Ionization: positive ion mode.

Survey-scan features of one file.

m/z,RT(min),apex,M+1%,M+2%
570.500,16.24,2.1e1,-,-
665.662,16.24,1.9e1,-,-
639.663,16.24,1.8e1,-,-
586.527,16.24,1.8e1,-,-
583.489,16.24,9.1e0,-,-
143.964,16.25,3.8e1,-,-
546.505,16.25,2.2e1,-,-
215.131,16.25,1.8e1,-,-
716.192,16.25,1.4e1,-,-
100.084,16.25,7.1e0,-,-
650.646,16.26,3.9e1,-,-
674.657,16.26,2.6e1,-,-
555.574,16.26,2.2e1,-,-
102.094,16.26,1.7e1,-,-
574.528,16.27,3.5e1,-,-
508.491,16.27,2.4e1,-,-
532.476,16.27,1.6e1,-,-
136.026,16.27,1.2e1,-,-
484.485,16.27,1.2e1,-,-
140.962,16.27,7.2e0,-,-
581.591,16.28,2.9e1,-,-
524.519,16.29,3.9e1,-,-
569.586,16.29,3.0e1,-,-
140.997,16.29,2.8e1,-,-
103.962,16.29,2.4e1,-,-
112.518,16.29,1.5e1,-,-
624.640,16.29,3.8e1,-,-
631.596,16.29,3.1e1,-,-
273.175,16.29,3.0e1,-,-
510.510,16.29,2.1e1,-,-
549.522,16.29,2.0e1,-,-
339.356,16.29,1.9e1,-,-
514.527,16.29,1.2e1,-,-
129.991,16.29,8.1e0,-,-
554.568,16.30,4.2e1,-,-
496.489,16.30,2.6e1,46,-
359.229,16.30,9.1e0,-,-
660.638,16.31,4.1e1,-,-
630.599,16.31,3.9e1,-,-
706.704,16.31,2.6e1,-,-
406.340,16.31,2.5e1,-,-
647.612,16.31,2.3e1,-,-
498.502,16.31,2.2e1,-,-
186.983,16.31,2.1e1,-,-
443.340,16.31,2.0e1,-,-
336.333,16.31,1.9e1,-,-
518.465,16.31,1.1e1,-,-
550.530,16.32,4.4e1,-,-
143.968,16.32,3.5e1,-,-
537.519,16.32,2.4e1,-,-
703.702,16.32,1.0e1,-,-
103.960,16.33,2.6e1,-,-
621.614,16.33,2.3e1,-,-
558.504,16.33,2.1e1,-,-
596.610,16.34,4.2e1,-,-
688.676,16.34,2.9e1,-,-
644.614,16.34,2.9e1,-,-
591.572,16.34,2.8e1,-,-
629.583,16.34,1.8e1,-,-
604.574,16.35,4.3e1,-,-
623.626,16.35,2.3e1,-,-
494.468,16.35,2.3e1,-,-
534.503,16.35,2.3e1,-,-
649.623,16.35,2.1e1,-,-
677.687,16.35,1.9e1,-,-
506.470,16.35,1.9e1,-,-
250.183,16.35,1.1e1,-,-
650.655,16.35,3.5e1,-,-
676.667,16.35,3.0e1,-,-
243.883,16.35,2.1e1,-,-
927.221,16.35,1.8e1,-,-
657.600,16.35,1.5e1,-,-
245.886,16.35,1.1e1,-,-
646.628,16.36,3.9e1,-,-
631.601,16.36,2.0e1,-,-
616.581,16.37,3.0e1,-,-
581.576,16.37,2.9e1,-,-
560.507,16.37,2.5e1,-,-
406.332,16.37,2.5e1,-,-
217.112,16.37,1.8e1,-,-
638.219,16.37,1.7e1,-,-
615.579,16.37,1.5e1,-,-
587.514,16.37,1.2e1,-,-
102.131,16.38,3.9e1,-,-
526.534,16.38,2.8e1,-,-
535.484,16.38,2.6e1,-,-
698.658,16.38,1.6e1,-,-
513.526,16.38,1.1e1,-,-
507.466,16.38,1.1e1,-,-
594.601,16.39,4.5e1,-,-
576.542,16.39,3.8e1,-,-
589.560,16.39,1.6e1,-,-
573.503,16.39,1.3e1,-,-
224.999,16.39,5.1e0,-,-
577.556,16.40,2.5e1,-,-
521.484,16.40,2.3e1,-,-
690.665,16.40,1.7e1,-,-
468.469,16.40,8.1e0,-,-
483.469,16.40,7.2e0,-,-
464.432,16.40,6.1e0,-,-
143.961,16.40,3.3e1,-,-
100.511,16.40,3.1e1,-,-
579.565,16.40,2.7e1,-,-
677.664,16.40,1.5e1,-,-
241.893,16.40,1.3e1,-,-
282.223,16.40,9.1e0,-,-
492.450,16.40,9.1e0,-,-
113.974,16.40,6.1e0,-,-
129.989,16.40,6.1e0,-,-
624.640,16.41,4.0e1,-,-
664.672,16.41,3.5e1,-,-
510.498,16.41,2.5e1,-,-
553.558,16.41,2.2e1,-,-
686.659,16.41,2.0e1,-,-
526.442,16.41,1.5e1,-,-
694.716,16.41,1.4e1,-,-
559.514,16.41,1.2e1,-,-
494.820,16.41,1.1e1,-,-
588.543,16.42,3.6e1,-,-
549.513,16.42,2.0e1,-,-
136.023,16.42,1.7e1,-,-
521.478,16.42,1.6e1,-,-
145.961,16.42,1.3e1,-,-
536.516,16.43,3.8e1,-,-
574.538,16.43,3.2e1,-,-
567.569,16.43,3.0e1,-,-
569.576,16.43,2.0e1,-,-
339.346,16.43,1.6e1,-,-
124.089,16.43,1.1e1,-,-
102.083,16.44,2.6e1,-,-
591.568,16.44,2.5e1,-,-
406.346,16.44,2.1e1,-,-
484.491,16.44,1.7e1,-,-
482.473,16.44,1.6e1,-,-
639.209,16.44,1.5e1,-,-
927.247,16.44,1.2e1,-,-
562.530,16.45,3.8e1,-,-
613.190,16.45,2.2e1,-,-
601.555,16.45,1.8e1,-,-
149.029,16.45,1.7e1,-,-
170.101,16.45,1.7e1,-,-
587.522,16.45,1.7e1,-,-
530.445,16.45,9.1e0,-,-
243.119,16.45,5.1e0,-,-
595.599,16.46,2.8e1,-,-
624.194,16.46,2.8e1,-,-
543.565,16.46,1.0e1,-,-
556.453,16.46,6.1e0,-,-
590.571,16.46,4.4e1,-,-
596.611,16.46,3.9e1,-,-
184.988,16.46,3.1e1,-,-
522.504,16.46,3.0e1,-,-
581.584,16.46,2.7e1,-,-
676.681,16.46,2.2e1,-,-
625.196,16.46,2.0e1,-,-
186.985,16.46,1.5e1,-,-
720.709,16.46,1.2e1,-,-
170.993,16.46,8.3e0,-,-
568.577,16.47,4.4e1,-,-
648.638,16.47,3.6e1,-,-
526.512,16.47,3.2e1,-,-
534.501,16.47,2.8e1,-,-
637.644,16.47,2.0e1,-,-
391.290,16.47,1.7e1,-,-
359.230,16.47,1.3e1,-,-
728.683,16.47,1.2e1,-,-
576.558,16.48,4.3e1,-,-
540.561,16.48,3.0e1,-,-
494.464,16.48,1.6e1,-,-
928.246,16.48,7.1e0,-,-
565.550,16.49,2.3e1,-,-
526.431,16.49,1.5e1,-,-
527.555,16.49,1.3e1,-,-
355.286,16.49,1.2e1,-,-
142.101,16.49,1.2e1,-,-
574.528,16.50,2.7e1,-,-
605.582,16.50,2.4e1,-,-
547.500,16.50,1.6e1,-,-
618.597,16.51,4.2e1,-,-
590.564,16.51,3.7e1,-,-
102.133,16.51,3.2e1,-,-
652.672,16.51,2.9e1,-,-
487.377,16.51,1.4e1,-,-
406.331,16.51,2.2e1,-,-
591.577,16.51,2.2e1,-,-
498.493,16.51,1.4e1,-,-
301.161,16.51,1.2e1,-,-
683.608,16.51,1.1e1,-,-
641.600,16.51,7.5e0,-,-
592.582,16.52,4.5e1,-,-
539.541,16.52,2.0e1,-,-
558.491,16.52,1.6e1,-,-
673.636,16.52,1.5e1,-,-
157.088,16.52,1.0e1,-,-
660.638,16.53,2.8e1,-,-
611.657,16.53,1.8e1,-,-
704.698,16.53,1.8e1,-,-
141.964,16.54,3.9e1,-,-
648.636,16.54,3.2e1,-,-
413.272,16.54,1.7e1,-,-
110.024,16.54,1.4e1,-,-
482.841,16.54,5.1e0,-,-
654.337,16.54,5.1e0,-,-
632.613,16.55,4.2e1,-,-
512.512,16.55,2.7e1,-,-
702.680,16.55,1.9e1,-,-
680.714,16.55,1.5e1,-,-
105.959,16.55,1.5e1,-,-
645.635,16.55,1.3e1,-,-
734.758,16.55,9.1e0,-,-
582.599,16.56,4.4e1,-,-
618.610,16.56,3.3e1,-,-
577.561,16.56,1.7e1,-,-
791.707,16.56,5.5e0,-,-
112.519,16.57,9.1e0,-,-
142.985,16.57,5.1e0,-,-
184.992,16.57,3.1e1,-,-
616.581,16.57,2.6e1,-,-
688.666,16.57,2.0e1,-,-
724.722,16.57,9.1e0,-,-
520.477,16.58,2.4e1,-,-
561.508,16.58,1.9e1,-,-
533.484,16.58,1.5e1,-,-
142.094,16.58,9.1e0,-,-
708.744,16.58,8.1e0,-,-
756.742,16.58,7.1e0,-,-
158.963,16.58,7.1e0,-,-
660.640,16.59,2.6e1,-,-
508.487,16.59,2.1e1,-,-
139.990,16.59,1.9e1,-,-
532.496,16.59,1.9e1,-,-
617.559,16.59,1.8e1,-,-
111.520,16.59,1.0e1,-,-
718.720,16.59,9.3e0,-,-
100.095,16.60,8.1e0,-,-
102.130,16.61,4.3e1,-,-
664.668,16.61,3.8e1,-,-
548.522,16.61,3.1e1,-,-
650.667,16.61,3.0e1,-,-
644.610,16.61,2.9e1,-,-
494.471,16.61,2.0e1,-,-
600.535,16.61,1.5e1,-,-
689.668,16.61,1.4e1,-,-
157.085,16.61,1.1e1,-,-
112.116,16.61,8.1e0,-,-
499.494,16.61,7.1e0,-,-
338.343,16.62,4.4e1,-,-
552.545,16.62,4.3e1,-,-
538.527,16.62,3.7e1,-,-
568.582,16.62,3.7e1,-,-
562.540,16.62,3.0e1,-,-
593.579,16.62,2.7e1,-,-
635.634,16.62,2.4e1,-,-
601.553,16.62,1.8e1,-,-
487.369,16.62,1.6e1,-,-
273.175,16.62,3.8e1,-,-
549.509,16.62,2.4e1,-,-
658.627,16.62,2.1e1,-,-
686.662,16.62,1.9e1,-,-
572.528,16.62,1.5e1,-,-
105.951,16.62,7.1e0,-,-
630.585,16.63,2.6e1,-,-
579.579,16.63,2.2e1,-,-
560.516,16.63,2.1e1,-,-
683.622,16.63,1.1e1,-,-
173.082,16.63,8.1e0,-,-
524.511,16.64,2.8e1,-,-
805.562,16.64,2.5e1,-,-
692.708,16.64,2.3e1,-,-
436.351,16.65,3.4e1,-,-
536.516,16.65,3.2e1,56,-
665.686,16.65,1.7e1,-,-
521.489,16.65,1.5e1,-,-
570.479,16.65,1.4e1,-,-
639.643,16.65,1.3e1,-,-
147.940,16.65,9.9e0,-,-
146.981,16.66,3.7e1,-,-
583.603,16.66,2.2e1,-,-
569.592,16.66,1.7e1,-,-
586.543,16.66,1.6e1,-,-
562.526,16.67,3.2e1,-,-
602.564,16.67,2.6e1,-,-
143.964,16.67,1.5e1,-,-
129.990,16.67,1.1e1,-,-
783.570,16.68,4.1e1,-,-
555.559,16.68,2.0e1,-,-
648.644,16.68,3.3e1,-,-
182.191,16.68,3.2e1,-,-
574.544,16.68,2.2e1,-,-
523.486,16.68,1.7e1,-,-
663.685,16.68,1.4e1,-,-
592.572,16.69,4.2e1,-,-
103.958,16.69,2.5e1,-,-
492.452,16.69,1.1e1,-,-
598.499,16.69,1.1e1,-,-
687.648,16.69,1.1e1,-,-
742.765,16.69,7.1e0,-,-
552.543,16.70,3.5e1,-,-
567.570,16.70,2.3e1,-,-
170.104,16.70,1.7e1,-,-
139.992,16.70,1.6e1,-,-
600.553,16.70,1.4e1,-,-
186.987,16.70,5.1e0,-,-
338.349,16.71,3.9e1,-,-
662.652,16.71,3.8e1,-,-
604.576,16.71,3.6e1,-,-
702.671,16.71,2.2e1,-,-
487.372,16.71,1.8e1,-,-
498.495,16.72,1.7e1,-,-
558.497,16.72,1.5e1,-,-
582.598,16.73,3.9e1,-,-
607.605,16.73,2.9e1,-,-
593.594,16.73,2.5e1,-,-
103.961,16.73,2.5e1,-,-
581.585,16.73,2.2e1,-,-
546.502,16.73,2.1e1,-,-
505.431,16.73,1.1e1,-,-
735.751,16.73,7.1e0,-,-
588.554,16.73,2.8e1,-,-
662.661,16.73,2.6e1,-,-
436.354,16.73,1.9e1,-,-
443.342,16.73,1.7e1,-,-
315.188,16.73,8.1e0,-,-
217.112,16.74,2.5e1,-,-
591.555,16.74,2.2e1,-,-
547.512,16.74,1.5e1,-,-
720.742,16.74,1.4e1,-,-
552.555,16.75,4.1e1,-,-
632.612,16.75,3.4e1,-,-
674.658,16.75,2.5e1,-,-
105.956,16.75,1.4e1,-,-
570.496,16.75,1.3e1,-,-
708.717,16.75,1.1e1,-,-
102.072,16.75,8.1e0,-,-
636.638,16.76,4.3e1,-,-
562.531,16.76,2.7e1,-,-
512.514,16.76,2.5e1,-,-
532.470,16.76,1.7e1,-,-
511.509,16.76,1.5e1,-,-
226.950,16.76,1.1e1,-,-
245.141,16.76,6.1e0,-,-
602.558,16.77,2.6e1,-,-
647.620,16.77,2.0e1,-,-
560.527,16.77,1.9e1,-,-
102.097,16.77,1.8e1,-,-
371.327,16.77,1.5e1,-,-
500.528,16.77,1.0e1,-,-
526.537,16.78,3.6e1,-,-
658.611,16.78,3.3e1,-,-
573.502,16.78,2.1e1,-,-
143.964,16.78,1.1e1,-,-
602.579,16.79,2.5e1,-,-
579.571,16.79,2.5e1,-,-
541.564,16.79,1.5e1,-,-
467.417,16.79,1.0e1,-,-
157.079,16.79,9.1e0,-,-
592.581,16.79,4.3e1,-,-
664.676,16.79,2.9e1,-,-
660.643,16.79,2.9e1,-,-
652.679,16.79,2.4e1,-,-
613.553,16.79,1.3e1,-,-
731.700,16.79,8.1e0,-,-
498.511,16.80,2.1e1,-,-
521.494,16.80,1.4e1,-,-
516.465,16.80,6.0e0,-,-
554.566,16.81,3.8e1,-,-
573.511,16.81,1.6e1,-,-
561.514,16.81,1.6e1,-,-
648.627,16.82,4.2e1,-,-
273.170,16.82,4.1e1,-,-
538.528,16.82,3.8e1,-,-
229.146,16.82,1.3e1,-,-
468.434,16.82,1.0e1,-,-
149.031,16.83,2.6e1,-,-
708.731,16.83,1.2e1,-,-
742.733,16.83,7.1e0,-,-
552.175,16.83,6.1e0,-,-
110.022,16.83,5.1e0,-,-
566.563,16.84,4.2e1,-,-
569.578,16.84,2.0e1,-,-
654.599,16.84,1.9e1,-,-
129.992,16.84,1.6e1,-,-
441.325,16.84,6.1e0,-,-
632.611,16.84,3.5e1,-,-
550.524,16.84,3.1e1,-,-
536.524,16.84,3.0e1,-,-
487.361,16.84,1.7e1,-,-
399.309,16.84,1.6e1,-,-
672.628,16.85,2.5e1,-,-
586.541,16.85,2.0e1,-,-
466.446,16.85,1.1e1,-,-
477.394,16.85,6.7e0,-,-
582.596,16.86,4.1e1,-,-
149.024,16.86,2.5e1,-,-
543.455,16.86,5.9e0,-,-
186.987,16.86,5.1e0,-,-
564.551,16.87,3.8e1,-,-
672.640,16.87,3.3e1,-,-
602.563,16.87,3.2e1,58,-
484.480,16.87,1.7e1,-,-
